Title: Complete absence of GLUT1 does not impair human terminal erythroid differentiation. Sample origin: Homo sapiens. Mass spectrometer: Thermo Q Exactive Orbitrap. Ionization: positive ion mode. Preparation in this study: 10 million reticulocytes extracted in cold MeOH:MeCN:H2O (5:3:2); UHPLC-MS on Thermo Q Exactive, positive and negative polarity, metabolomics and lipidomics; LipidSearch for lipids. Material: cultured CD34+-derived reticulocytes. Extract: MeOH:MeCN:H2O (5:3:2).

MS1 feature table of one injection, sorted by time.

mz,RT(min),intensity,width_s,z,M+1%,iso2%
619.527,3.13,1.7e4,7,1,40,-
845.621,3.13,1.7e4,6,1,46,-
617.511,3.13,1.5e4,9,-,-,-
834.651,3.13,1.5e4,7,1,62,-
793.590,3.13,1.4e4,6,-,-,-
497.381,3.13,1.3e4,6,-,-,-
804.586,3.13,1.2e4,7,-,-,-
747.572,3.13,1.0e4,15,-,-,-
615.496,3.13,9.8e3,7,-,-,-
433.298,3.13,9.5e3,53,-,-,-
684.571,3.13,8.7e3,13,-,-,-
617.386,3.13,8.4e3,10,-,-,-
648.460,3.13,8.2e3,6,-,-,-
703.544,3.13,8.1e3,5,-,-,-
487.360,3.13,7.3e3,11,-,-,-
841.724,3.13,7.3e3,5,-,-,-
132.077,3.13,7.1e3,21,-,-,-
657.451,3.13,7.1e3,7,-,-,-
837.681,3.13,6.9e3,3,-,-,-
903.740,3.13,6.8e3,3,-,-,-
773.587,3.13,6.3e3,3,-,-,-
441.333,3.14,1.7e5,4,1,29,-
354.315,3.14,5.0e4,7,-,-,-
586.516,3.14,4.2e4,6,1,43,-
419.351,3.14,2.5e4,3,-,-,-
601.439,3.14,1.7e4,2,2,74,-
838.556,3.14,1.2e4,9,-,-,-
471.236,3.14,9.9e3,5,-,-,-
814.691,3.14,9.8e3,5,-,-,-
815.706,3.14,8.8e3,9,-,-,-
295.090,3.14,8.2e3,21,-,-,-
283.054,3.14,7.7e3,8,-,-,-
799.676,3.14,7.1e3,3,-,-,-
661.500,3.14,5.4e3,4,-,-,-
457.308,3.15,8.5e3,2,-,-,-
457.328,3.16,3.0e4,3,-,-,-
579.425,3.16,2.2e4,3,2,72,-
267.059,3.16,9.2e3,17,-,-,-
365.302,3.17,3.6e4,2,-,-,-
298.310,3.17,2.6e4,3,-,-,-
557.413,3.17,2.4e4,2,2,59,-
717.635,3.17,1.6e4,15,-,-,-
570.457,3.17,7.7e3,35,-,-,-
594.420,3.17,7.2e3,5,-,-,-
523.376,3.17,5.1e3,3,-,-,-
256.263,3.18,5.4e4,3,1,18,-
405.312,3.18,1.3e4,4,-,-,-
535.400,3.20,3.3e4,3,2,60,-
385.346,3.20,1.0e4,2,-,-,-
481.158,3.20,5.0e3,4,-,-,-
364.342,3.20,4.9e3,13,-,-,-
368.425,3.20,4.9e3,4,-,-,-
378.357,3.20,9.3e3,2,-,-,-
123.081,3.20,6.0e3,6,-,-,-
513.387,3.21,3.3e4,2,2,48,-
167.118,3.21,5.4e3,7,-,-,-
283.263,3.21,5.3e3,5,-,-,-
235.169,3.21,4.9e3,4,-,-,-
955.589,3.22,1.1e5,3,1,66,21
950.634,3.22,6.7e4,2,1,63,21
259.169,3.22,2.3e4,3,-,-,-
785.489,3.22,1.9e4,20,-,-,-
203.107,3.22,8.8e3,2,-,-,-
695.654,3.22,6.8e3,33,-,-,-
254.140,3.22,5.8e3,23,-,-,-
556.442,3.22,5.0e3,6,-,-,-
383.330,3.23,8.4e4,5,1,34,-
116.144,3.23,3.2e4,18,-,-,-
491.373,3.23,2.6e4,3,2,55,-
431.351,3.23,2.3e4,5,1,33,-
371.162,3.23,2.2e4,14,-,-,-
206.067,3.23,9.7e3,77,-,-,-
293.174,3.23,5.7e3,4,-,-,-
171.186,3.24,5.8e3,3,-,-,-
357.147,3.24,4.8e3,6,-,-,-
157.079,3.25,5.7e3,27,-,-,-
284.294,3.26,7.5e4,4,1,19,-
520.355,3.26,1.5e4,14,-,-,-
469.361,3.26,1.4e4,2,-,-,-
453.334,3.26,1.1e4,6,-,-,-
532.470,3.26,5.6e4,5,1,37,-
492.477,3.26,2.0e4,4,1,47,-
381.329,3.26,1.0e4,71,-,-,-
902.816,3.26,9.0e3,31,-,-,-
439.318,3.26,8.2e3,2,-,-,-
670.561,3.26,6.7e3,32,-,-,-
113.116,3.26,5.9e3,22,-,-,-
698.254,3.26,5.8e3,19,-,-,-
123.056,3.26,5.1e3,7,-,-,-
214.253,3.26,5.1e3,4,-,-,-
179.064,3.26,5.1e3,9,-,-,-
310.310,3.27,5.4e4,3,1,25,-
510.488,3.27,4.1e4,4,1,31,-
647.616,3.27,1.3e4,11,-,-,-
628.602,3.27,6.4e3,8,-,-,-
163.907,3.27,5.7e3,18,-,-,-
368.425,3.27,4.8e3,6,-,-,-
776.231,3.28,1.1e5,4,1,74,56
804.262,3.28,1.9e4,4,1,65,64
781.186,3.28,1.6e4,4,1,63,69
